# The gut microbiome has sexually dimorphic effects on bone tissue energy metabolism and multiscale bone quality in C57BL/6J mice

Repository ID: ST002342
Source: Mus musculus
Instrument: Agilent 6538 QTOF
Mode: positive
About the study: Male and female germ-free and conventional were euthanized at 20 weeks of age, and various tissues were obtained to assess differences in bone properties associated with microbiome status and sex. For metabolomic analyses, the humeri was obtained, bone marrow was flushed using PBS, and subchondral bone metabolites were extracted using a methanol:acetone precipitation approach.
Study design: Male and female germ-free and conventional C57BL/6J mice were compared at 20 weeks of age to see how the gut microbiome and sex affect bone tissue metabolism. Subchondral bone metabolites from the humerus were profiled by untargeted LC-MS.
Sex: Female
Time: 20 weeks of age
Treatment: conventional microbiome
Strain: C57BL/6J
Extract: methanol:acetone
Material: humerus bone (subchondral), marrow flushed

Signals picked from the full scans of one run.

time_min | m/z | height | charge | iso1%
11.67 | 120.964 | 2.5e3 | - | -
11.67 | 1559.909 | 1.3e3 | - | -
11.69 | 240.839 | 1.3e3 | - | -
11.69 | 237.869 | 1.3e3 | - | -
11.72 | 197.915 | 1.2e3 | - | -
11.72 | 289.119 | 1.1e3 | - | -
11.79 | 140.919 | 2.1e3 | - | -
11.79 | 285.276 | 1.9e3 | - | -
11.81 | 134.891 | 2.5e3 | - | -
11.81 | 193.972 | 1.2e3 | - | -
11.81 | 132.899 | 1.2e3 | - | -
11.81 | 132.063 | 1.2e3 | - | -
11.83 | 132.071 | 1.5e3 | - | -
11.83 | 193.928 | 1.5e3 | - | -
11.83 | 144.990 | 1.1e3 | - | -
11.88 | 177.955 | 1.3e3 | - | -
11.92 | 111.943 | 2.3e3 | - | -
11.92 | 132.099 | 1.4e3 | - | -
11.94 | 217.097 | 3.8e3 | - | -
11.94 | 139.104 | 1.8e3 | - | -
11.94 | 201.883 | 1.5e3 | - | -
11.94 | 282.902 | 1.3e3 | - | -
11.94 | 289.155 | 8.0e2 | - | -
12.01 | 193.972 | 1.7e3 | - | -
12.01 | 299.892 | 1.0e3 | - | -
12.04 | 137.102 | 3.4e3 | - | -
12.04 | 132.063 | 1.7e3 | - | -
12.04 | 193.923 | 1.6e3 | - | -
12.04 | 239.234 | 1.1e3 | - | -
12.06 | 126.961 | 2.4e3 | - | -
12.06 | 197.910 | 1.5e3 | - | -
12.08 | 102.053 | 2.5e3 | - | -
12.08 | 240.839 | 1.8e3 | - | -
12.08 | 221.874 | 1.4e3 | - | -
12.08 | 102.088 | 1.4e3 | - | -
12.08 | 237.869 | 1.2e3 | - | -
12.08 | 144.990 | 9.3e2 | - | -
12.10 | 1521.950 | 9.1e2 | - | -
12.13 | 134.891 | 1.8e3 | - | -
12.13 | 335.860 | 9.6e2 | - | -
12.15 | 111.940 | 2.4e3 | - | -
12.15 | 1559.920 | 1.2e3 | - | -
12.17 | 120.964 | 3.1e3 | - | -
12.17 | 158.972 | 1.7e3 | - | -
12.17 | 234.902 | 1.3e3 | - | -
12.17 | 241.877 | 1.3e3 | - | -
12.22 | 132.003 | 1.5e3 | - | -
12.24 | 100.928 | 1.4e3 | - | -
12.24 | 113.935 | 1.3e3 | - | -
12.24 | 301.134 | 1.2e3 | - | -
12.26 | 289.119 | 1.3e3 | - | -
12.29 | 114.955 | 1.9e3 | - | -
12.29 | 126.124 | 1.1e3 | - | -
12.31 | 217.103 | 3.6e3 | - | -
12.31 | 214.838 | 1.3e3 | - | -
12.31 | 144.923 | 1.1e3 | - | -
12.33 | 285.271 | 2.3e3 | - | -
12.33 | 109.073 | 1.5e3 | - | -
12.33 | 102.937 | 1.2e3 | - | -
12.35 | 193.904 | 1.5e3 | - | -
12.35 | 213.886 | 1.3e3 | - | -
12.35 | 175.118 | 1.2e3 | - | -
12.35 | 243.936 | 1.0e3 | - | -
12.38 | 116.102 | 1.3e3 | - | -
12.38 | 297.164 | 1.3e3 | - | -
12.38 | 134.940 | 1.2e3 | - | -
12.38 | 124.160 | 1.1e3 | - | -
12.40 | 140.915 | 2.0e3 | - | -
12.40 | 193.928 | 1.9e3 | - | -
12.40 | 222.895 | 1.4e3 | - | -
12.40 | 221.874 | 1.3e3 | - | -
12.40 | 194.879 | 9.9e2 | - | -
12.40 | 289.155 | 9.8e2 | - | -
12.42 | 148.110 | 1.7e3 | - | -
12.44 | 160.176 | 1.3e3 | - | -
12.47 | 157.886 | 1.6e3 | - | -
12.47 | 114.088 | 1.0e3 | - | -
12.49 | 126.961 | 2.1e3 | - | -
12.49 | 130.155 | 1.7e3 | - | -
12.51 | 137.106 | 3.7e3 | - | -
12.51 | 143.991 | 3.2e3 | - | -
12.53 | 114.914 | 3.2e3 | - | -
12.53 | 111.940 | 2.2e3 | - | -
12.53 | 100.074 | 1.0e3 | - | -
12.53 | 166.133 | 1.0e3 | - | -
12.56 | 220.875 | 2.3e3 | - | -
12.56 | 114.951 | 2.3e3 | - | -
12.58 | 217.097 | 5.4e3 | - | -
12.58 | 114.955 | 3.1e3 | - | -
12.58 | 148.906 | 2.1e3 | - | -
12.60 | 126.965 | 2.7e3 | - | -
12.60 | 110.974 | 1.8e3 | - | -
12.60 | 166.128 | 1.6e3 | - | -
12.60 | 134.887 | 1.5e3 | - | -
12.60 | 158.972 | 1.4e3 | - | -
12.60 | 139.100 | 1.1e3 | - | -
12.63 | 240.839 | 1.2e3 | - | -
12.63 | 158.959 | 1.2e3 | - | -
12.63 | 116.970 | 1.2e3 | - | -
12.63 | 237.869 | 1.1e3 | - | -
